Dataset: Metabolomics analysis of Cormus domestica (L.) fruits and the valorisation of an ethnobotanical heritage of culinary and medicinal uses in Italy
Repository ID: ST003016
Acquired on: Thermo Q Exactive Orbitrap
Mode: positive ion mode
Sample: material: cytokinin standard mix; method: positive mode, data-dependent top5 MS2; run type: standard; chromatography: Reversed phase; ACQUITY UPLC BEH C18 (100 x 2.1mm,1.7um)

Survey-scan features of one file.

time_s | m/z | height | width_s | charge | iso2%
133 | 130.924 | 9.5e4 | 7 | - | -
134 | 126.055 | 3.2e5 | 285 | - | -
134 | 209.982 | 1.6e5 | 126 | - | -
134 | 157.049 | 1.3e5 | 8 | - | -
134 | 108.044 | 1.1e5 | 7 | - | -
134 | 140.070 | 9.3e4 | 6 | - | -
135 | 136.076 | 1.8e5 | 11 | - | -
135 | 228.232 | 1.3e5 | 47 | - | -
136 | 143.034 | 1.1e6 | 17 | - | -
137 | 139.039 | 4.3e5 | 3 | - | -
137 | 153.055 | 3.3e5 | 81 | - | -
137 | 262.985 | 1.2e5 | 9 | - | -
137 | 142.939 | 1.2e5 | 41 | - | -
137 | 117.946 | 1.1e5 | 30 | - | -
137 | 191.055 | 1.0e5 | 9 | - | -
137 | 97.969 | 8.6e4 | 5 | - | -
138 | 188.092 | 1.1e5 | 21 | - | -
139 | 143.034 | 1.1e6 | 11 | - | -
139 | 217.068 | 9.9e4 | 13 | - | -
139 | 128.143 | 9.2e4 | 6 | - | -
141 | 273.167 | 1.2e5 | 12 | - | -
141 | 138.992 | 8.8e4 | 5 | - | -
142 | 120.044 | 1.3e5 | 63 | - | -
142 | 100.039 | 1.1e5 | 19 | - | -
142 | 235.206 | 1.1e5 | 22 | - | -
142 | 195.113 | 9.9e4 | 5 | - | -
142 | 97.040 | 9.7e4 | 8 | - | -
142 | 113.071 | 1.1e5 | 10 | - | -
143 | 157.048 | 1.4e5 | 15 | - | -
143 | 103.075 | 1.4e5 | 50 | - | -
143 | 125.071 | 1.0e5 | 23 | - | -
144 | 165.024 | 1.0e5 | 8 | - | -
144 | 98.032 | 1.0e5 | 6 | - | -
145 | 155.143 | 1.1e5 | 4 | - | -
145 | 97.969 | 9.1e4 | 6 | - | -
145 | 107.950 | 8.9e4 | 7 | - | -
146 | 139.039 | 3.8e5 | 21 | - | -
146 | 201.148 | 1.2e5 | 5 | - | -
147 | 192.976 | 1.1e5 | 15 | - | -
147 | 174.988 | 1.1e5 | 18 | - | -
